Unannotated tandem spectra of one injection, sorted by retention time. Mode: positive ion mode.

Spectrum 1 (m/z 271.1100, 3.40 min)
mass/charge = 271.114 197.078 197.057 189.051 145.944 140.143 137.057 132.987 128.953 125.021 123.041
norm. int. = 1.00 0.59 0.03 0.07 0.03 0.15 0.12 0.08 0.80 0.07 0.17

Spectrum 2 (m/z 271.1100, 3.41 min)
mass/charge = 254.269 243.285 239.288 227.290 226.199 197.846 197.082 140.136 138.168 137.167 125.069 82.983
norm. int. = 0.04 0.03 0.27 0.05 0.07 0.20 1.00 0.16 0.08 0.45 0.14 0.06

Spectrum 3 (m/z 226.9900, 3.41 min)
mass/charge = 209.242 195.152 181.089 169.920 169.102 151.193 145.054
norm. int. = 0.22 0.17 0.03 0.04 1.00 0.07 0.04

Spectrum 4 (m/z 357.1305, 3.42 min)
mass/charge = 349.017 348.343 340.352 339.233 328.310 327.290 325.374 315.212 311.256 283.966 283.241 279.949 275.208 269.281 253.245 251.318 239.010 227.178 225.911 225.206 223.253 210.174 209.193 201.955 199.220 197.240 185.216
norm. int. = 0.48 0.07 0.07 0.24 0.04 0.05 0.09 0.04 0.11 0.04 1.00 0.03 0.04 0.15 0.08 0.03 0.04 0.15 0.07 0.50 0.08 0.04 0.53 0.03 0.12 0.15 0.04

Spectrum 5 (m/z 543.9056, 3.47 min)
mass/charge = 532.636 527.187 526.270 525.210 517.798 514.549 513.429 512.094 509.504 500.270 499.394 494.368 484.275 471.947 469.233 462.722 455.459 446.407 441.712 438.539 413.336 393.453 381.343 376.982 372.007 362.360 347.391 237.272
norm. int. = 0.10 1.00 0.77 0.71 0.10 0.08 0.24 0.41 0.10 0.32 0.49 0.13 0.14 0.11 0.14 0.16 0.25 0.10 0.16 0.12 0.10 0.15 0.17 0.11 0.09 0.13 0.11 0.18

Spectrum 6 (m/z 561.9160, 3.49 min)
mass/charge = 553.112 547.868 545.670 544.692 543.852 530.134 529.209 525.278 518.075 513.262 502.394 487.696 480.167 477.304 429.130
norm. int. = 0.04 0.05 0.14 0.30 0.15 1.00 0.03 0.03 0.04 0.05 0.04 0.05 0.04 0.04 0.07

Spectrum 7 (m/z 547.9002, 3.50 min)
mass/charge = 539.320 532.281 531.314 529.967 517.500 516.466 513.469 503.709 502.517 496.263 494.855 492.808 490.483 489.520 488.310 487.447 486.406 484.513 466.409 463.224 449.434 420.440 415.354 402.223 401.415 384.155 356.342 345.337
norm. int. = 0.28 0.06 1.00 0.71 0.12 0.07 0.08 0.32 0.06 0.08 0.09 0.06 0.09 0.06 0.08 0.09 0.29 0.14 0.07 0.06 0.08 0.06 0.08 0.16 0.10 0.12 0.07 0.08

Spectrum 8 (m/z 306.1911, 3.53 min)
mass/charge = 268.948 263.777 226.884 221.886 186.910 176.802 174.037 164.928 158.097 156.972 144.927 128.953
norm. int. = 0.05 0.06 0.11 0.05 0.07 0.05 0.10 1.00 0.06 0.05 0.17 0.08

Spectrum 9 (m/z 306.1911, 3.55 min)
mass/charge = 290.178 289.150 288.258 279.297 276.079 271.073 270.079 263.273 262.034 261.274 246.108 245.178 243.070 234.193 220.827 217.163 211.067 201.089 197.153 178.210 175.097 174.042 166.189 150.180 142.896 138.816 124.990 102.010
norm. int. = 0.04 0.51 1.00 0.05 0.06 0.03 0.04 0.13 0.10 0.13 0.07 0.15 0.39 0.04 0.06 0.10 0.05 0.04 0.03 0.09 0.18 0.05 0.06 0.04 0.04 0.09 0.07 0.04

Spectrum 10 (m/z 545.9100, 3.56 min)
mass/charge = 537.859 536.927 529.170 528.351 527.401 515.559 514.288 511.201 510.489 502.311 501.537 487.596 485.775 483.383 471.197 464.095 446.284 445.334 441.044 431.944 431.190 415.718 414.225 406.064 386.033 302.305 259.212 171.018
norm. int. = 0.20 0.18 0.35 1.00 0.44 0.08 0.20 0.10 0.15 0.13 0.12 0.09 0.17 0.18 0.10 0.12 0.10 0.09 0.14 0.13 0.11 0.08 0.12 0.13 0.09 0.09 0.09 0.20

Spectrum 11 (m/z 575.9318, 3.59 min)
mass/charge = 567.312 559.128 558.328 557.479 555.319 553.486 547.571 546.674 543.444 534.859 533.147 532.081 530.929 530.208 526.778 515.455 513.466 503.207 487.255 478.306 477.486 464.239 463.301 462.348 442.665 411.104 321.064 304.369
norm. int. = 0.22 0.55 1.00 0.69 0.11 0.10 0.09 0.14 0.13 0.09 0.16 0.09 0.13 0.13 0.12 0.09 0.23 0.15 0.14 0.20 0.14 0.13 0.10 0.09 0.09 0.09 0.12 0.13

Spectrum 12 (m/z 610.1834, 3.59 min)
mass/charge = 418.995 415.036 400.984 359.028 355.069 344.976 299.061 285.009 281.051 268.978 266.999 239.094 225.042 221.084 167.055 149.045
norm. int. = 0.20 0.08 0.22 0.04 1.00 0.16 0.51 0.96 0.25 0.04 0.05 0.33 0.08 0.50 0.16 0.44

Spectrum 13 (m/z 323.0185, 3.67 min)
mass/charge = 306.145 305.300 295.233 274.711 243.198 239.295 225.279 222.271 210.947 163.157 157.162 137.012 111.149
norm. int. = 0.13 1.00 0.10 0.05 0.12 0.11 0.03 0.04 0.04 0.03 0.04 0.07 0.04

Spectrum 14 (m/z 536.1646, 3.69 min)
mass/charge = 415.036 359.028 344.976 341.018 299.062 281.051 239.094 225.043 223.063 221.084 167.055 149.045
norm. int. = 0.42 0.15 0.21 0.07 1.00 0.55 0.07 0.04 0.10 0.10 0.19 0.49

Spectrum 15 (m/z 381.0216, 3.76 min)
mass/charge = 372.121 364.112 363.255 349.374 322.172 321.151 319.292 269.201 261.262 251.219 249.185 239.219
norm. int. = 0.18 0.22 1.00 0.04 0.03 0.04 0.04 0.03 0.04 0.04 0.05 0.04

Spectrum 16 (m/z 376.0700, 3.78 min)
mass/charge = 367.804 360.147 359.150 341.200
norm. int. = 0.05 0.05 1.00 0.38

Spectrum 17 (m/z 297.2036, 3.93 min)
mass/charge = 297.203 265.176 227.125 195.099 165.088 151.073
norm. int. = 0.59 0.04 0.69 1.00 0.23 0.09

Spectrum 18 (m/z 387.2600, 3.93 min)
mass/charge = 313.162 255.120 195.098 183.062 181.083 171.149 123.042
norm. int. = 0.07 0.32 0.13 0.20 0.10 1.00 0.04

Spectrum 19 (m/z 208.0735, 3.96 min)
mass/charge = 190.200 180.228 163.212 132.146 126.113
norm. int. = 0.10 1.00 0.03 0.08 0.41

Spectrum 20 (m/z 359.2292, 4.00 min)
mass/charge = 342.394 341.408 327.355 285.273 271.249 255.284 211.215 197.118 143.185 137.096
norm. int. = 0.16 0.07 0.03 0.10 0.11 0.06 0.09 0.05 1.00 0.04

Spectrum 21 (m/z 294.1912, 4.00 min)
mass/charge = 285.800 277.291 276.289 275.346 252.194 248.258 236.226 232.039 219.804 216.207 189.998 156.182 131.121 115.155 99.128
norm. int. = 0.03 0.17 1.00 0.04 0.08 0.04 0.06 0.05 0.07 0.03 0.03 0.04 0.23 0.05 0.16

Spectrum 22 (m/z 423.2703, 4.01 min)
mass/charge = 416.086 414.831 405.487 391.387 378.360 377.226 365.408 360.368 359.324 349.402 347.359 342.304 341.362 326.339 310.272 239.248 235.141 211.177 169.173 123.132
norm. int. = 0.03 1.00 0.43 0.29 0.10 0.17 0.10 0.13 0.05 0.04 0.03 0.14 0.05 0.04 0.04 0.12 0.04 0.04 0.03 0.04

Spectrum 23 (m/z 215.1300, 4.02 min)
mass/charge = 198.187 197.170 181.138 179.174 157.180 155.133 139.141 123.140 121.123 99.137 97.121 74.095
norm. int. = 0.09 0.19 0.17 0.05 0.12 0.22 0.06 0.47 0.15 0.12 1.00 0.24

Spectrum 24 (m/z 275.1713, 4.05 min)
mass/charge = 258.299 247.276 240.158 212.197 159.201 59.084
norm. int. = 0.96 0.08 0.28 0.05 0.04 1.00

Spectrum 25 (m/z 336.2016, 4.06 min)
mass/charge = 319.327 301.252 300.049 292.266 291.249 261.243 251.242 215.158 201.242 181.203 141.166 137.133 123.115 115.008 101.106
norm. int. = 0.39 0.20 0.03 0.07 1.00 0.05 0.04 0.22 0.08 0.03 0.14 0.04 0.66 0.31 0.14

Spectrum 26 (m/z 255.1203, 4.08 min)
mass/charge = 195.850 195.188 181.184 137.166 123.130
norm. int. = 0.11 1.00 0.08 0.03 0.04

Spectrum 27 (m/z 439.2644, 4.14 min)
mass/charge = 383.140 375.174 343.148 327.078 307.879 305.940 267.135 236.801 227.125 206.206 195.098 183.099 174.883 165.090 163.073 153.087 151.072 107.000 105.039
norm. int. = 0.43 0.13 0.14 0.17 0.06 0.06 0.06 0.06 0.20 0.06 1.00 0.25 0.06 0.11 0.13 0.10 0.47 0.06 0.06

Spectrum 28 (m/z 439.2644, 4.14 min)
mass/charge = 430.797 422.472 420.745 410.448 409.491 408.279 407.396 383.359 381.447 379.452 376.348 375.335
norm. int. = 0.04 0.04 0.05 0.06 0.60 0.05 0.49 0.09 0.14 0.07 0.08 1.00

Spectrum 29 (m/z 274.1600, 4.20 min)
mass/charge = 257.985 257.225 239.292
norm. int. = 0.12 1.00 0.18

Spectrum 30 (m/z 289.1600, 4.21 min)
mass/charge = 273.209 272.279 271.326 257.307 255.276 254.313 243.302 232.293 231.271 230.290 217.135 203.208 198.966 197.238 191.240 175.182 158.143 154.896 151.182 147.170 125.008 102.061
norm. int. = 0.05 0.83 1.00 0.29 0.06 0.13 0.20 0.04 0.04 0.12 0.11 0.06 0.07 0.08 0.06 0.03 0.03 0.03 0.07 0.05 0.03 0.04

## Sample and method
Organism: Homo sapiens
Instrument: LTQ Orbitrap Velos
Study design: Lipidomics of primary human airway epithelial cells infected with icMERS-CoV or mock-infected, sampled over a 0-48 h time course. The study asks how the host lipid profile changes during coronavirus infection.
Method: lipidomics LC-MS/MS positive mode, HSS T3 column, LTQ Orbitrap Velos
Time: 0 h
Treatment: icMERS-CoV infection
Material: primary human airway epithelial cells
Study: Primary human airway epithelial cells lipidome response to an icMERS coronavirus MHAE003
